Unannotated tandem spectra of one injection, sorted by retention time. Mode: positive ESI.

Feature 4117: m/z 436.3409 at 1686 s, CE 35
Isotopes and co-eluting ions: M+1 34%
mz <- c(391.121)
intensity <- c(1000)

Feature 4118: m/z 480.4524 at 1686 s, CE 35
mz <- c(265.327, 291.759, 305.914, 335.905, 348.152, 395.036, 418.325, 420.169, 434.231, 461.715)
intensity <- c(385, 463, 526, 327, 327, 435, 876, 622, 595, 1000)

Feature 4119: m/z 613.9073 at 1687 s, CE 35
mz <- c(355.090, 420.022, 492.090, 506.106, 510.707, 584.868, 586.770)
intensity <- c(526, 372, 222, 1000, 374, 779, 425)

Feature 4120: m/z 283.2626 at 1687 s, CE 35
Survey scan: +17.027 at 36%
mz <- c(94.964, 109.046, 121.063, 123.077, 135.044, 136.984, 149.086, 241.134, 247.239, 265.127)
intensity <- c(164, 137, 70, 107, 202, 74, 79, 148, 447, 1000)

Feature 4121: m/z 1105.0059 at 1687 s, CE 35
mz <- c(1075.367)
intensity <- c(1000)

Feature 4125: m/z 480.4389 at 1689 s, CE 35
mz <- c(322.202, 384.058, 393.410, 427.980, 433.803, 455.889, 462.054, 463.080, 471.131, 478.804)
intensity <- c(213, 210, 352, 467, 604, 247, 337, 1000, 278, 236)

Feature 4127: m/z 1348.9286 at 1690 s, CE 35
mz <- c(1349.079)
intensity <- c(1000)

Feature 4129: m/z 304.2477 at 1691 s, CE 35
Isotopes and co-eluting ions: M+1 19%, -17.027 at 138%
mz <- c(199.001, 258.977, 262.809, 263.927, 280.873, 286.182, 286.901)
intensity <- c(74, 77, 177, 46, 140, 359, 1000)

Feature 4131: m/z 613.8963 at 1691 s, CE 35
mz <- c(568.050, 572.228, 595.415, 597.387, 598.572)
intensity <- c(860, 1000, 791, 229, 396)

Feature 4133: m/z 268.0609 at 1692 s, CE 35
mz <- c(83.083, 204.137, 205.217, 223.119, 226.882, 231.143, 249.156, 249.994, 251.163, 252.039)
intensity <- c(104, 90, 235, 116, 672, 114, 299, 1000, 120, 144)

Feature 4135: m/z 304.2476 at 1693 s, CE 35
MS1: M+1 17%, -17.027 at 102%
mz <- c(199.019, 227.112, 241.076, 245.972, 258.012, 259.216, 262.876, 268.984, 286.276, 286.947)
intensity <- c(100, 47, 82, 59, 143, 72, 622, 52, 391, 1000)

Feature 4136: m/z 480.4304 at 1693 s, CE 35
mz <- c(170.867, 335.185, 415.884, 420.778, 436.214, 439.498, 451.363, 461.786, 462.761, 463.560)
intensity <- c(269, 222, 332, 190, 359, 1000, 493, 876, 301, 269)

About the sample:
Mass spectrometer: LTQ-FT (Thermo Fisher Scientific)
This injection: a blank or control run
Data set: LC-MS analysis of parsley
